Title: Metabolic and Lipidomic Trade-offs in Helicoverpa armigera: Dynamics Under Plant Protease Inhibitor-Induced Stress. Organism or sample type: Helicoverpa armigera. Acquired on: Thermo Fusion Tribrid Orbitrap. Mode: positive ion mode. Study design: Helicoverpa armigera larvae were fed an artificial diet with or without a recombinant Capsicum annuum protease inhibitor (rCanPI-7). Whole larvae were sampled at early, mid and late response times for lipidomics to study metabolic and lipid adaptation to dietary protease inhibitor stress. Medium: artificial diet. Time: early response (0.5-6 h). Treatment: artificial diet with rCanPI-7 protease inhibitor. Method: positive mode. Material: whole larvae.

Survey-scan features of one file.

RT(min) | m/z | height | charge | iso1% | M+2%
4.06 | 507.2497 | 5.4e4 | 1 | 29 | -
4.06 | 275.2581 | 5.1e4 | - | - | -
4.09 | 376.3187 | 4.0e5 | 1 | 25 | -
4.09 | 336.3262 | 3.5e5 | 1 | 24 | -
4.09 | 614.4845 | 3.3e5 | 1 | 28 | 6
4.09 | 860.6022 | 1.3e5 | 1 | 49 | 14
4.09 | 674.4398 | 5.1e4 | 1 | 52 | -
4.09 | 507.2942 | 4.9e4 | - | - | -
4.09 | 554.4052 | 4.8e4 | - | - | -
4.12 | 392.2928 | 5.6e4 | - | - | -
4.15 | 472.2750 | 1.0e5 | 1 | 41 | -
4.15 | 383.3157 | 5.7e4 | 1 | 29 | -
4.18 | 570.4581 | 4.1e5 | 1 | 30 | 6
4.18 | 392.3137 | 9.6e4 | 1 | 20 | -
4.21 | 536.3708 | 1.7e5 | 1 | 37 | -
4.24 | 468.3092 | 7.1e4 | - | - | -
4.24 | 578.4789 | 6.3e4 | 1 | 56 | -
4.24 | 561.3340 | 6.0e4 | 1 | 53 | -
4.27 | 526.4316 | 4.4e5 | 1 | 29 | 6
4.27 | 461.2877 | 9.6e4 | 1 | 23 | -
4.27 | 505.2565 | 7.1e4 | - | - | -
4.27 | 446.4206 | 4.8e4 | - | - | -
4.27 | 554.4267 | 4.6e4 | - | - | -
4.30 | 352.3212 | 7.5e5 | 1 | 25 | 2
4.30 | 374.3031 | 3.6e5 | 1 | 27 | -
4.30 | 533.3584 | 6.2e4 | - | - | -
4.33 | 732.5477 | 7.1e4 | - | - | -
4.33 | 544.3274 | 6.6e4 | 1 | 39 | -
4.33 | 575.2121 | 5.1e4 | 1 | 29 | -
4.36 | 482.4055 | 4.3e5 | 1 | 29 | 5
4.36 | 355.2847 | 2.3e5 | 1 | 23 | -
4.36 | 263.2370 | 1.7e5 | 1 | 16 | -
4.36 | 439.2370 | 1.6e5 | 1 | 23 | -
4.36 | 507.2251 | 1.2e5 | - | - | -
4.36 | 424.3763 | 1.1e5 | 1 | 23 | -
4.36 | 464.3140 | 9.1e4 | 1 | 27 | -
4.36 | 731.5446 | 6.3e4 | - | - | -
4.36 | 394.2439 | 5.7e4 | - | - | -
4.36 | 510.4005 | 5.2e4 | - | - | -
4.39 | 380.3500 | 2.7e5 | 1 | 25 | -
4.39 | 337.2738 | 1.3e5 | 1 | 26 | -
4.42 | 466.3741 | 6.1e4 | - | - | -
4.42 | 298.2741 | 5.6e4 | - | - | -
4.42 | 383.3307 | 5.3e4 | 1 | 35 | -
4.42 | 437.3417 | 4.5e4 | - | - | -
4.45 | 438.3791 | 4.4e5 | 1 | 29 | 13
4.45 | 408.2933 | 2.6e5 | 1 | 27 | -
4.45 | 344.3161 | 1.5e5 | 1 | 21 | -
4.45 | 366.2979 | 1.1e5 | 1 | 24 | -
4.45 | 483.3448 | 9.3e4 | 1 | 30 | -
4.45 | 359.3577 | 6.5e4 | - | - | -
4.45 | 495.3447 | 5.4e4 | - | - | -
4.45 | 864.6332 | 5.1e4 | - | - | -
4.48 | 623.3496 | 1.3e5 | 1 | 34 | -
4.48 | 498.4157 | 1.1e5 | 1 | 37 | -
4.48 | 414.3944 | 5.9e4 | - | - | -
4.48 | 422.3479 | 5.3e4 | - | - | -
4.51 | 492.8847 | 6.3e4 | - | - | -
4.57 | 393.2403 | 2.7e5 | - | - | -
4.57 | 394.3529 | 2.2e5 | 1 | 23 | -
4.57 | 861.5500 | 1.9e5 | 1 | 57 | 19
4.57 | 377.3264 | 1.0e5 | 1 | 20 | -
4.57 | 358.3835 | 8.6e4 | - | - | -
4.57 | 309.2035 | 8.3e4 | 1 | 21 | -
4.60 | 334.2434 | 1.0e5 | - | - | -
4.60 | 767.4140 | 5.8e4 | 1 | 53 | -
4.60 | 1082.6119 | 4.7e4 | - | - | -
4.63 | 751.4401 | 2.8e5 | 1 | 43 | 15
4.63 | 746.4847 | 2.6e5 | 1 | 54 | 14
4.63 | 372.3110 | 7.1e4 | 1 | 25 | -
4.63 | 511.3178 | 5.3e4 | - | - | -
4.66 | 481.3656 | 2.4e5 | 1 | 37 | -
4.66 | 261.2213 | 1.3e5 | 1 | 20 | -
4.66 | 423.3623 | 1.2e5 | - | - | -
4.66 | 445.2539 | 1.1e5 | 1 | 21 | -
4.66 | 846.5503 | 8.4e4 | 1 | 55 | -
4.66 | 986.6002 | 6.0e4 | 1 | 71 | -
4.66 | 441.3726 | 4.9e4 | - | - | -
4.66 | 701.4609 | 4.5e4 | - | - | -
4.69 | 279.2319 | 1.2e6 | 1 | 19 | 2
4.69 | 293.2475 | 8.9e5 | 1 | 18 | -
4.69 | 333.2401 | 5.5e5 | - | - | -
4.69 | 427.3032 | 2.0e5 | - | - | -
4.69 | 287.2217 | 1.3e5 | - | - | -
4.69 | 575.2597 | 1.0e5 | 1 | 32 | -
4.69 | 425.2989 | 1.0e5 | 1 | 21 | -
4.69 | 356.3162 | 9.4e4 | 1 | 29 | -
4.69 | 349.2140 | 8.7e4 | 1 | 22 | -
4.69 | 350.3266 | 6.6e4 | - | - | -
4.72 | 300.2897 | 5.9e5 | 1 | 18 | -
4.72 | 328.2847 | 1.7e5 | 1 | 28 | -
4.72 | 328.3574 | 1.1e5 | 1 | 25 | -
4.72 | 836.5429 | 9.2e4 | - | - | -
4.72 | 322.2717 | 6.3e4 | - | - | -
4.75 | 314.3419 | 1.1e6 | 1 | 19 | -
4.75 | 677.4033 | 1.1e5 | 1 | 46 | -
4.75 | 655.4212 | 9.0e4 | 1 | 43 | -
4.78 | 355.3684 | 1.8e5 | 1 | 24 | -
4.78 | 821.5183 | 9.3e4 | 1 | 68 | 45
4.78 | 370.4044 | 6.1e4 | - | - | -
